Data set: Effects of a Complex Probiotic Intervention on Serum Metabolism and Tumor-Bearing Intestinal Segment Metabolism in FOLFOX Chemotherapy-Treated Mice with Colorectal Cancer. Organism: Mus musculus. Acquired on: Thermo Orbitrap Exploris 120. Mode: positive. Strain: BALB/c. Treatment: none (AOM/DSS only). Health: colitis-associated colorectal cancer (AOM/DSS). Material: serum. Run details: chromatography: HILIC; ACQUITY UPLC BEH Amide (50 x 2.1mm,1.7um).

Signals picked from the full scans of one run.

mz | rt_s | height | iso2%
1095.914 | 280 | 7.8e4 | -
159.113 | 280 | 5.2e4 | -
276.156 | 280 | 4.4e5 | -
1092.166 | 280 | 1.1e5 | -
1092.040 | 280 | 8.7e4 | -
1095.542 | 280 | 7.7e4 | -
1094.165 | 280 | 7.0e4 | 92
221.150 | 281 | 7.1e5 | -
156.074 | 281 | 5.1e5 | -
318.130 | 281 | 1.4e5 | -
1096.288 | 281 | 8.0e4 | -
124.087 | 282 | 1.4e5 | -
241.031 | 282 | 8.6e4 | -
1090.039 | 282 | 7.1e4 | -
1090.292 | 282 | 6.6e4 | -
973.929 | 282 | 6.6e4 | -
1094.289 | 282 | 6.3e4 | -
1090.164 | 282 | 6.1e4 | -
1098.291 | 282 | 5.1e4 | -
370.074 | 283 | 6.7e4 | -
375.224 | 284 | 4.9e5 | -
294.174 | 284 | 4.7e4 | -
427.095 | 284 | 1.9e5 | -
399.145 | 284 | 1.3e5 | -
95.060 | 284 | 1.1e5 | -
204.148 | 284 | 1.1e5 | -
186.099 | 284 | 1.1e5 | -
1091.167 | 284 | 8.3e4 | -
1095.791 | 284 | 7.7e4 | -
82.053 | 284 | 6.7e4 | -
231.170 | 284 | 5.3e4 | -
93.045 | 284 | 4.8e4 | -
110.071 | 285 | 1.9e6 | -
289.140 | 285 | 1.8e5 | -
613.159 | 285 | 1.0e5 | -
973.487 | 285 | 6.3e4 | -
1039.021 | 285 | 5.6e4 | -
969.928 | 285 | 4.9e4 | -
242.642 | 286 | 1.4e6 | -
484.277 | 286 | 2.4e5 | -
1091.042 | 286 | 1.3e5 | -
1094.040 | 286 | 7.1e4 | -
142.035 | 286 | 5.8e4 | -
157.074 | 287 | 2.9e5 | -
156.085 | 287 | 2.2e5 | -
971.487 | 287 | 1.1e5 | -
172.108 | 287 | 6.3e4 | -
203.163 | 287 | 5.5e4 | -
232.165 | 287 | 4.7e4 | -
157.080 | 287 | 1.7e6 | -
205.155 | 287 | 1.3e6 | -
70.065 | 287 | 5.4e5 | -
171.096 | 287 | 2.5e5 | -
156.084 | 287 | 1.4e5 | -
203.140 | 287 | 8.8e4 | -
238.155 | 287 | 4.7e4 | -
1090.543 | 288 | 1.2e5 | -
175.144 | 288 | 1.2e5 | -
158.165 | 288 | 6.8e4 | -
115.087 | 289 | 1.6e6 | -
218.150 | 289 | 1.7e5 | -
106.086 | 289 | 1.5e5 | -
279.686 | 289 | 1.1e5 | -
200.023 | 289 | 7.6e4 | -
142.948 | 289 | 5.3e4 | -
134.094 | 289 | 4.9e4 | -
1095.044 | 290 | 6.8e4 | -
133.103 | 290 | 5.1e4 | -
126.091 | 290 | 4.8e4 | -
70.065 | 291 | 5.8e5 | -
188.139 | 291 | 5.1e5 | -
143.118 | 291 | 7.1e4 | -
297.145 | 292 | 1.2e5 | -
220.926 | 292 | 6.4e4 | -
175.099 | 292 | 5.3e4 | -
1090.667 | 293 | 1.4e5 | -
175.104 | 293 | 9.5e4 | -
197.101 | 293 | 8.7e4 | -
971.929 | 293 | 7.3e4 | -
974.152 | 293 | 5.2e4 | -
174.124 | 293 | 2.9e5 | -
240.111 | 293 | 1.8e5 | -
876.240 | 293 | 1.3e5 | -
973.708 | 293 | 9.0e4 | -
874.739 | 293 | 8.7e4 | -
253.096 | 293 | 7.6e4 | -
972.040 | 293 | 5.8e4 | -
191.139 | 294 | 2.4e6 | -
189.135 | 294 | 1.4e6 | -
521.272 | 294 | 1.6e5 | -
521.021 | 294 | 1.5e5 | -
157.108 | 294 | 1.4e5 | -
874.437 | 294 | 9.1e4 | -
216.134 | 294 | 8.1e4 | -
391.961 | 294 | 7.3e4 | -
260.172 | 294 | 7.0e4 | -
1091.292 | 294 | 6.7e4 | -
1038.771 | 294 | 6.1e4 | -
175.129 | 295 | 3.5e5 | -
1092.920 | 295 | 2.6e5 | -
319.161 | 295 | 2.2e5 | -
260.197 | 295 | 2.0e5 | -
272.018 | 295 | 1.2e5 | -
1094.668 | 295 | 5.0e4 | -
1097.913 | 295 | 4.7e4 | -
1091.415 | 295 | 4.7e4 | -
274.013 | 295 | 4.6e4 | -
176.116 | 296 | 7.4e5 | -
158.092 | 296 | 3.3e5 | -
1093.293 | 296 | 1.6e5 | -
1093.417 | 296 | 1.5e5 | -
1095.417 | 296 | 8.3e4 | -
1038.647 | 296 | 5.6e4 | -
923.464 | 296 | 4.8e4 | -
130.098 | 296 | 2.9e5 | -
1090.918 | 296 | 1.8e5 | -
971.598 | 296 | 1.4e5 | -
191.077 | 296 | 1.3e5 | -
876.340 | 296 | 1.2e5 | -
971.818 | 296 | 1.1e5 | -
876.737 | 296 | 7.3e4 | -
973.155 | 296 | 5.9e4 | -
1093.045 | 297 | 2.0e5 | -
1092.670 | 297 | 1.9e5 | -
874.538 | 297 | 1.2e5 | -
169.094 | 297 | 1.0e5 | -
874.637 | 297 | 8.1e4 | -
190.157 | 297 | 5.5e4 | -
144.102 | 298 | 1.4e5 | -
971.708 | 298 | 1.2e5 | -
875.942 | 298 | 6.9e4 | -
973.377 | 298 | 6.3e4 | -
130.086 | 299 | 2.4e6 | -
84.081 | 299 | 6.9e5 | -
1092.796 | 299 | 2.3e5 | -
876.441 | 299 | 1.4e5 | -
876.040 | 299 | 1.3e5 | -
876.140 | 299 | 1.2e5 | -
1090.290 | 299 | 9.1e4 | -
148.111 | 299 | 8.2e4 | -
1038.896 | 299 | 6.9e4 | -
973.265 | 299 | 6.5e4 | -
876.837 | 299 | 6.3e4 | -
974.040 | 299 | 5.7e4 | -
969.481 | 299 | 5.6e4 | -
874.338 | 299 | 9.2e4 | -
969.594 | 299 | 6.2e4 | -
129.102 | 300 | 2.4e5 | -
175.059 | 300 | 6.4e4 | -
161.129 | 301 | 2.2e6 | -
357.250 | 301 | 5.7e5 | -
1090.793 | 301 | 1.5e5 | -
179.129 | 301 | 8.9e4 | -
147.107 | 301 | 5.3e4 | -
1039.147 | 301 | 5.2e4 | -
108.045 | 301 | 4.8e4 | -
208.156 | 302 | 1.8e5 | -
876.539 | 302 | 1.2e5 | -
175.100 | 302 | 5.8e4 | -
1095.169 | 302 | 5.1e4 | -
197.989 | 302 | 9.9e4 | -
228.090 | 302 | 9.7e4 | -
876.637 | 302 | 8.7e4 | -
973.818 | 302 | 6.4e4 | -
175.180 | 302 | 5.6e4 | -
874.441 | 303 | 6.3e4 | -
369.250 | 304 | 1.1e5 | -
138.055 | 304 | 4.9e4 | -
176.147 | 305 | 1.1e5 | -
174.973 | 305 | 5.9e4 | -
175.129 | 305 | 2.9e5 | -
175.132 | 305 | 1.5e5 | -
263.176 | 305 | 6.7e4 | -
309.166 | 306 | 1.6e6 | -
151.626 | 306 | 2.2e5 | -
152.071 | 306 | 1.4e5 | -
175.143 | 307 | 8.2e5 | -
298.187 | 307 | 3.4e5 | -
273.145 | 307 | 5.7e4 | -
151.062 | 308 | 1.0e5 | -
223.045 | 308 | 6.3e4 | -
246.243 | 309 | 5.5e4 | -
83.060 | 311 | 1.2e6 | -
74.060 | 311 | 5.5e5 | -
104.071 | 311 | 5.3e5 | -
109.076 | 311 | 1.1e5 | -
92.071 | 311 | 4.7e4 | -
166.086 | 312 | 1.0e5 | -
156.070 | 312 | 9.7e4 | -
124.039 | 312 | 5.1e4 | -
332.162 | 312 | 4.6e4 | -
316.188 | 312 | 5.9e4 | -
207.149 | 312 | 4.7e4 | -
202.180 | 313 | 1.2e5 | -
616.177 | 313 | 1.1e5 | -
317.115 | 313 | 6.1e4 | -
146.081 | 314 | 2.1e5 | -
206.152 | 314 | 8.6e4 | -
97.076 | 315 | 6.4e5 | -
250.178 | 315 | 1.2e5 | -
